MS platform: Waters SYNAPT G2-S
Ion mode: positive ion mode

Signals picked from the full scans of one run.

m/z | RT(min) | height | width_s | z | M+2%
613.161 | 18.05 | 6.6e2 | 6 | - | -
442.041 | 18.05 | 6.5e2 | 4 | - | -
1097.267 | 18.08 | 7.9e2 | 9 | - | -
515.520 | 18.08 | 5.6e2 | 6 | - | -
212.089 | 18.09 | 4.9e2 | 4 | - | -
875.232 | 18.09 | 4.8e2 | 6 | - | -
147.044 | 18.11 | 4.9e2 | 14 | - | -
800.211 | 18.13 | 4.8e2 | 5 | - | -
503.029 | 18.13 | 6.9e2 | 12 | - | -
219.008 | 18.13 | 4.3e2 | 2 | - | -
1099.259 | 18.13 | 3.8e2 | 2 | - | -
1057.234 | 18.14 | 7.4e2 | 6 | - | -
1170.284 | 18.14 | 6.6e2 | 22 | - | -
947.228 | 18.14 | 5.8e2 | 3 | - | -
495.040 | 18.14 | 4.5e2 | 20 | - | -
711.035 | 18.14 | 4.1e2 | 4 | - | -
688.172 | 18.14 | 7.9e2 | 3 | - | -
836.200 | 18.16 | 5.9e2 | 12 | - | -
713.035 | 18.18 | 5.5e2 | 10 | - | -
161.048 | 18.18 | 4.1e2 | 5 | - | -
983.210 | 18.18 | 3.8e2 | 2 | - | -
1170.302 | 18.18 | 5.1e2 | 4 | 1 | -
442.044 | 18.18 | 4.3e2 | 6 | - | -
1171.285 | 18.19 | 6.5e2 | 3 | - | -
1055.233 | 18.19 | 6.1e2 | 3 | - | -
710.170 | 18.19 | 5.1e2 | 2 | - | -
1059.243 | 18.19 | 4.1e2 | 10 | - | -
981.244 | 18.19 | 7.3e2 | 3 | - | -
182.186 | 18.20 | 4.1e2 | 9 | - | -
605.035 | 18.20 | 5.2e2 | 9 | - | -
984.233 | 18.22 | 7.3e2 | 2 | 1 | -
688.177 | 18.22 | 5.7e2 | 1 | - | -
1025.255 | 18.22 | 4.4e2 | 6 | - | -
230.242 | 18.22 | 4.1e2 | 1 | - | -
242.276 | 18.22 | 4.0e2 | 4 | - | -
1169.286 | 18.23 | 6.8e2 | 3 | - | -
1098.269 | 18.23 | 6.0e2 | 13 | - | -
281.040 | 18.23 | 4.2e2 | 3 | - | -
800.207 | 18.23 | 5.1e2 | 2 | - | -
1172.288 | 18.24 | 5.8e2 | 2 | - | -
660.032 | 18.24 | 3.7e2 | 4 | - | -
81.070 | 18.25 | 6.1e2 | 2 | - | -
354.155 | 18.25 | 3.9e2 | 4 | - | -
948.250 | 18.26 | 8.2e2 | 3 | - | -
1131.254 | 18.26 | 7.9e2 | 6 | - | -
355.056 | 18.26 | 5.1e2 | 8 | - | -
799.216 | 18.26 | 4.1e2 | 3 | - | -
1099.267 | 18.27 | 4.3e2 | 5 | - | -
799.208 | 18.27 | 7.2e2 | 11 | 1 | 27
212.087 | 18.28 | 4.6e2 | 7 | - | -
355.057 | 18.34 | 4.8e2 | 10 | - | -
1170.275 | 18.34 | 4.6e2 | 8 | - | -
450.029 | 18.34 | 3.9e2 | 9 | - | -
161.047 | 18.37 | 4.7e2 | 6 | - | -
173.058 | 18.37 | 4.5e2 | 3 | - | -
761.198 | 18.39 | 7.4e2 | 3 | - | -
1098.267 | 18.39 | 5.6e2 | 8 | - | -
550.608 | 18.40 | 3.8e2 | 2 | - | -
876.232 | 18.40 | 4.0e2 | 2 | - | -
550.602 | 18.40 | 7.3e2 | 3 | - | -
711.033 | 18.41 | 4.6e2 | 5 | - | -
1025.263 | 18.41 | 4.4e2 | 2 | - | -
800.214 | 18.41 | 4.2e2 | 9 | - | -
495.045 | 18.41 | 4.0e2 | 3 | - | -
364.176 | 18.41 | 4.5e2 | 3 | - | -
688.179 | 18.41 | 3.8e2 | 5 | - | -
338.041 | 18.42 | 4.7e2 | 3 | - | -
163.038 | 18.42 | 4.2e2 | 2 | - | -
614.152 | 18.43 | 6.4e2 | 15 | - | -
415.020 | 18.43 | 4.4e2 | 5 | - | -
801.212 | 18.43 | 4.1e2 | 5 | - | -
761.193 | 18.44 | 8.3e2 | 3 | - | -
836.194 | 18.44 | 6.7e2 | 5 | - | -
1021.243 | 18.44 | 6.0e2 | 9 | - | -
950.233 | 18.45 | 6.4e2 | 4 | 1 | -
1095.255 | 18.45 | 4.8e2 | 4 | - | -
182.186 | 18.45 | 4.3e2 | 5 | - | -
1171.283 | 18.45 | 7.7e2 | 9 | - | -
607.032 | 18.45 | 4.0e2 | 13 | - | -
710.171 | 18.48 | 6.0e2 | 3 | - | -
362.356 | 18.48 | 3.9e2 | 12 | - | -
762.183 | 18.49 | 7.8e2 | 9 | - | -
1097.262 | 18.49 | 6.8e2 | 4 | - | -
910.204 | 18.49 | 4.9e2 | 4 | 1 | -
552.035 | 18.49 | 4.7e2 | 12 | - | -
519.116 | 18.49 | 4.2e2 | 6 | - | -
550.606 | 18.49 | 4.6e2 | 5 | - | -
1128.245 | 18.50 | 4.7e2 | 2 | - | -
751.193 | 18.50 | 4.3e2 | 6 | - | -
355.055 | 18.50 | 4.1e2 | 4 | - | -
1170.299 | 18.57 | 6.5e2 | 5 | - | -
1021.273 | 18.57 | 3.8e2 | 5 | - | -
133.029 | 18.57 | 6.3e2 | 9 | - | -
340.035 | 18.57 | 4.0e2 | 1 | - | -
281.040 | 18.58 | 4.8e2 | 5 | - | -
763.183 | 18.58 | 5.4e2 | 6 | 1 | -
550.607 | 18.59 | 4.7e2 | 6 | - | -
876.232 | 18.59 | 5.2e2 | 1 | - | -
1132.250 | 18.60 | 5.1e2 | 8 | - | -
550.601 | 18.60 | 4.5e2 | 14 | - | -
